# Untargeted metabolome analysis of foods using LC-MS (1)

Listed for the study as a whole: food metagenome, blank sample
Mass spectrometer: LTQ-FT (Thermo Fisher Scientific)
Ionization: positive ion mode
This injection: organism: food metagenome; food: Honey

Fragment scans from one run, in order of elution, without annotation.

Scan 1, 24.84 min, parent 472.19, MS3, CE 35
166.0350 = 46
292.2608 = 125
310.2073 = 999
454.2697 = 85

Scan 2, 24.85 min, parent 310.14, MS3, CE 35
132.0991 = 52
166.0714 = 230
177.9899 = 136
264.1615 = 310
282.0948 = 280
292.2109 = 999

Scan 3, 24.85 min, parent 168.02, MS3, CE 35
68.8497 = 38
110.0000 = 999
122.0671 = 31
125.9293 = 696
126.9918 = 183
137.9498 = 285
139.9246 = 55
149.8694 = 509

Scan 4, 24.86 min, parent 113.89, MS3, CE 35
95.9219 = 999

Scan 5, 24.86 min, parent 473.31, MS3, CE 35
292.2618 = 65
293.2618 = 116
310.1648 = 349
311.2034 = 999
437.2514 = 58
455.2826 = 121

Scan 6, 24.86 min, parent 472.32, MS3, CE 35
165.8596 = 65
292.0971 = 261
310.1171 = 999
311.3370 = 193
426.5673 = 36
454.1708 = 112

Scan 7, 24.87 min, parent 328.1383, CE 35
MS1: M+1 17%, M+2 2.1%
310.1547 = 999

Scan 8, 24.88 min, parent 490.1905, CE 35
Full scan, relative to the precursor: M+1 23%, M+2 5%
166.0704 = 34
310.1611 = 95
472.1927 = 999

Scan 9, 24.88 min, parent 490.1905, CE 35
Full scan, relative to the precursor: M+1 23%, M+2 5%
166.0749 = 50
310.1817 = 131
311.2874 = 62
472.2395 = 999
473.1915 = 959

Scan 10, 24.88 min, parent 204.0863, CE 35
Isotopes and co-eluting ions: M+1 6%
83.9505 = 35
113.9042 = 544
125.9467 = 253
126.9741 = 44
138.0116 = 280
144.0210 = 121
144.8874 = 40
150.0372 = 75
155.9548 = 225
167.9119 = 999
185.9945 = 424

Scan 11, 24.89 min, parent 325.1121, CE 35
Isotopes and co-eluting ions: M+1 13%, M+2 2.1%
163.8321 = 31
228.9705 = 33
241.2040 = 32
247.8989 = 54
253.9208 = 116
260.1305 = 38
268.2128 = 73
269.2407 = 346
270.2731 = 185
272.0590 = 137
282.2180 = 48
289.3016 = 172
290.0665 = 999
298.1862 = 42
308.1896 = 311
316.6870 = 31

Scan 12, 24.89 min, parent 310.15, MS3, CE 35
120.0240 = 32
166.0232 = 167
178.0875 = 56
264.2235 = 215
282.1745 = 160
292.1252 = 999

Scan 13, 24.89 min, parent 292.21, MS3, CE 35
84.5079 = 87
120.1287 = 462
134.9974 = 89
144.4581 = 182
146.1551 = 466
192.1327 = 465
208.9976 = 570
216.3902 = 172
228.1880 = 181
244.2445 = 999
246.2588 = 869
264.0122 = 278
274.3524 = 746

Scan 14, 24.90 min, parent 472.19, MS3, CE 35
166.0944 = 39
292.1135 = 139
310.1753 = 999
454.2902 = 127

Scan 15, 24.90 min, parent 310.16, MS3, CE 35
120.0943 = 36
166.0977 = 152
177.9556 = 62
264.2035 = 282
282.1503 = 187
292.2309 = 999

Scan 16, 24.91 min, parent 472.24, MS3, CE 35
165.8445 = 53
292.2371 = 123
310.2175 = 999
454.1873 = 92

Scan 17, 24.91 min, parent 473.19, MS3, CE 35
166.0826 = 44
167.0458 = 53
245.1684 = 38
292.0494 = 64
293.1614 = 112
310.1241 = 422
311.1867 = 999
455.3568 = 159

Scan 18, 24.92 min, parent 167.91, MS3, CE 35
109.9322 = 999
124.0770 = 47
125.9103 = 506
126.9804 = 80
137.9441 = 104
140.0772 = 62
149.9116 = 478

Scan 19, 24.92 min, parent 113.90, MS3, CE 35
95.9263 = 999

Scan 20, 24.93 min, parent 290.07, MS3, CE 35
85.8862 = 125
148.0660 = 214
158.1588 = 227
212.1966 = 126
216.3417 = 73
217.9074 = 233
224.3037 = 273
242.2410 = 156
243.4651 = 72
253.9055 = 386
271.8277 = 999

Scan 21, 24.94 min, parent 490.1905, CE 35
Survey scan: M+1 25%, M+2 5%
166.0605 = 40
310.1825 = 91
454.2057 = 37
472.1806 = 999

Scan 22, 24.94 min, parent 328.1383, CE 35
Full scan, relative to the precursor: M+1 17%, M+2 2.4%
311.1368 = 999

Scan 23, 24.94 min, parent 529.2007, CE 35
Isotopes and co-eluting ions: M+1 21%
349.1529 = 78
367.3160 = 60
493.3116 = 108
511.2624 = 999

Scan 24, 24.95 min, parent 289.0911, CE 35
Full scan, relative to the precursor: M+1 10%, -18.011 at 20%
127.0532 = 397
144.8473 = 136
162.8762 = 85
164.9679 = 40
169.1487 = 42
177.8541 = 62
193.0111 = 45
198.8662 = 50
208.0633 = 137
210.9653 = 52
223.0324 = 209
229.2366 = 53
240.9906 = 68
243.0404 = 170
252.9799 = 375
260.9908 = 114
271.0312 = 999
280.1540 = 125

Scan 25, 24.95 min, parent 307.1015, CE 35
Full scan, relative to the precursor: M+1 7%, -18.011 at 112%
116.9311 = 42
126.9289 = 49
144.9798 = 237
198.9731 = 32
211.1306 = 46
217.0962 = 41
228.9603 = 66
234.9677 = 44
240.9860 = 81
243.0111 = 46
247.1140 = 75
253.1277 = 127
258.7772 = 31
261.0080 = 146
271.0554 = 313
278.7533 = 63
288.9837 = 999

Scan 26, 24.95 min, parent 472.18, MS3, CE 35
166.0420 = 35
292.2269 = 127
310.1443 = 999
454.1422 = 113

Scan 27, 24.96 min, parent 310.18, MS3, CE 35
132.0400 = 34
166.0909 = 189
178.0312 = 117
264.2630 = 305
282.2164 = 317
292.2176 = 999

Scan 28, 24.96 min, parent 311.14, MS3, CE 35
166.0015 = 83
167.0573 = 101
179.0493 = 37
265.2602 = 191
283.1105 = 179
293.1780 = 999

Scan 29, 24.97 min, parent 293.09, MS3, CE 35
120.0439 = 60
164.9353 = 155
192.5203 = 247
193.1954 = 999
229.1263 = 343
242.8215 = 96
244.2630 = 68
245.1288 = 132
247.2898 = 345
275.3853 = 79

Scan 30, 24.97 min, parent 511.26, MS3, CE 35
229.1274 = 117
254.3021 = 69
276.2263 = 33
331.3098 = 124
332.2366 = 52
349.1952 = 999
391.1891 = 191
412.9756 = 33
467.0792 = 31
475.1733 = 66
475.9694 = 32
493.2481 = 335

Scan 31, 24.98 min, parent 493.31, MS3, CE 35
331.2708 = 606
350.2905 = 301
401.1765 = 128
445.5017 = 97
457.0557 = 296
475.1654 = 999

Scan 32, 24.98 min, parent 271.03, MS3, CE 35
105.1493 = 127
108.8837 = 192
111.0471 = 223
114.8467 = 106
127.0231 = 146
183.1293 = 146
185.2929 = 95
189.1829 = 67
193.0167 = 71
194.9647 = 62
197.2460 = 140
211.0382 = 121
224.8866 = 240
228.8915 = 190
234.8345 = 196
239.4253 = 42
243.1243 = 199
253.2577 = 999

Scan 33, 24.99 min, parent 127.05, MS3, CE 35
70.8643 = 180
98.9615 = 999
108.9213 = 281

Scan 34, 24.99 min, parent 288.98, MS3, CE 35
144.8923 = 112
153.1835 = 128
156.9427 = 65
203.2720 = 96
205.3016 = 73
212.8908 = 96
217.1829 = 73
229.0321 = 413
241.0847 = 62
252.8915 = 97
261.0106 = 142
271.0823 = 999

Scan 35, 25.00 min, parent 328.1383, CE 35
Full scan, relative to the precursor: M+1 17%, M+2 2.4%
311.1273 = 999

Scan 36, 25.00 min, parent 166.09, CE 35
120.0016 = 999
148.8926 = 86

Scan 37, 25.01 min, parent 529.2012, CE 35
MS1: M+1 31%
349.2498 = 57
367.2156 = 93
493.1788 = 94
511.2398 = 999

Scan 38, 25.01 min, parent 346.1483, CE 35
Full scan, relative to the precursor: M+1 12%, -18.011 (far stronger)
166.0710 = 162
244.1305 = 202
245.1500 = 45
262.1298 = 999
263.1412 = 215
327.3179 = 44
328.2367 = 62

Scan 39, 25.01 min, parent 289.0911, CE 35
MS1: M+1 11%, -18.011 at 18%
127.0426 = 550
145.0250 = 100
162.9186 = 84
181.1766 = 53
183.0336 = 37
192.8777 = 61
199.0314 = 112
208.1118 = 151
211.1677 = 62
223.0724 = 69
224.9832 = 44
234.8949 = 36
240.8323 = 94
243.0780 = 110
247.1572 = 38
253.0980 = 378
270.9706 = 999
280.2129 = 205

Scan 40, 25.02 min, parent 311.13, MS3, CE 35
166.0343 = 62
167.0091 = 112
179.1281 = 33
265.2007 = 211
283.2198 = 128
293.1436 = 999

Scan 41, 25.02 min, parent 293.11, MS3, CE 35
120.0213 = 450
147.1050 = 128
192.1905 = 582
193.1940 = 170
201.0504 = 187
227.0564 = 481
229.0755 = 999
232.9886 = 203
245.2844 = 203
246.3394 = 599
247.3096 = 314
265.4325 = 986
274.9033 = 760

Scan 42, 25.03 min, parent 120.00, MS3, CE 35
90.9772 = 77
92.9440 = 636
103.0163 = 999

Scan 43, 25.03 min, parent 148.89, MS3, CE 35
130.9160 = 999

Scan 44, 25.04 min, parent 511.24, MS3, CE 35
229.1227 = 51
331.2121 = 81
332.2098 = 66
349.1715 = 999
391.2736 = 224
433.1241 = 40
438.4146 = 41
457.2502 = 33
475.2143 = 91
493.2713 = 493

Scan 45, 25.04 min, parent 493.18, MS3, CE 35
214.2495 = 58
222.1380 = 111
258.0357 = 161
283.1329 = 551
292.2344 = 254
295.2087 = 73
309.2080 = 140
313.1465 = 68
325.2506 = 474
331.0120 = 924
349.4035 = 119
363.0201 = 182
379.0086 = 110
421.4760 = 106
427.2776 = 192
445.1322 = 433
475.2248 = 999
476.3876 = 83

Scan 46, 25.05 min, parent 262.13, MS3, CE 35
226.1919 = 98
244.0799 = 999

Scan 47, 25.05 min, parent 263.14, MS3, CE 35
227.2123 = 154
245.1700 = 999

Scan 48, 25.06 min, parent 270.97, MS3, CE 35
150.9731 = 153
168.9299 = 242
183.2097 = 115
191.1848 = 525
195.1000 = 752
199.1150 = 267
204.8663 = 218
206.8466 = 166
210.8380 = 362
222.2224 = 710
223.0932 = 158
225.2430 = 508
235.0908 = 410
241.3191 = 255
253.2708 = 999

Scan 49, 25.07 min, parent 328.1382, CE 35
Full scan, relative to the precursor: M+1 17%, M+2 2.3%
311.2509 = 999

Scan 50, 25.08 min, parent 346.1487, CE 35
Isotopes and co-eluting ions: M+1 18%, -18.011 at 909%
244.1232 = 198
262.1293 = 999
263.1601 = 167
327.2202 = 67
328.2054 = 36

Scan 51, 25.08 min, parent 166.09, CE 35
119.9548 = 999
148.9052 = 78

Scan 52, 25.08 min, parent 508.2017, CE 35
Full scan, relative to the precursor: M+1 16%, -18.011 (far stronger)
166.0274 = 999
262.0321 = 32
327.9273 = 105
424.4981 = 53
430.2914 = 37
472.3824 = 34
489.8358 = 163
490.4754 = 123

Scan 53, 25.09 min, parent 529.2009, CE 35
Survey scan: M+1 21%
349.1343 = 80
367.2536 = 110
493.1431 = 81
511.2192 = 999

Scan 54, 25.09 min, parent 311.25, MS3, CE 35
165.9446 = 62
167.0525 = 107
179.1272 = 31
265.2265 = 251
283.1316 = 175
293.1519 = 999

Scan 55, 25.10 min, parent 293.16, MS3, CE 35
98.0549 = 34
99.7843 = 40
104.9209 = 42
121.0609 = 146
127.1259 = 46
145.1685 = 84
147.0995 = 147
166.1060 = 40
192.3234 = 470
193.1516 = 999
200.8097 = 78
227.2318 = 52
229.1416 = 296
232.3185 = 144
245.1895 = 142
247.0890 = 349
265.2518 = 390
275.0896 = 130

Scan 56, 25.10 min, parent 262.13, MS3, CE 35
226.1954 = 70
244.1194 = 999

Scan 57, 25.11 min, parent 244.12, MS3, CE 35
80.6982 = 43
166.2408 = 100
179.0993 = 41
225.5925 = 107
226.2153 = 999

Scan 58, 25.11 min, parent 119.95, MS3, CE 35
93.0163 = 999
93.7063 = 83
103.0972 = 190

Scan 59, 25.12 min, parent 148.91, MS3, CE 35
130.9845 = 999

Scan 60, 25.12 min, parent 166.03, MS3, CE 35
119.9663 = 999
148.8641 = 157
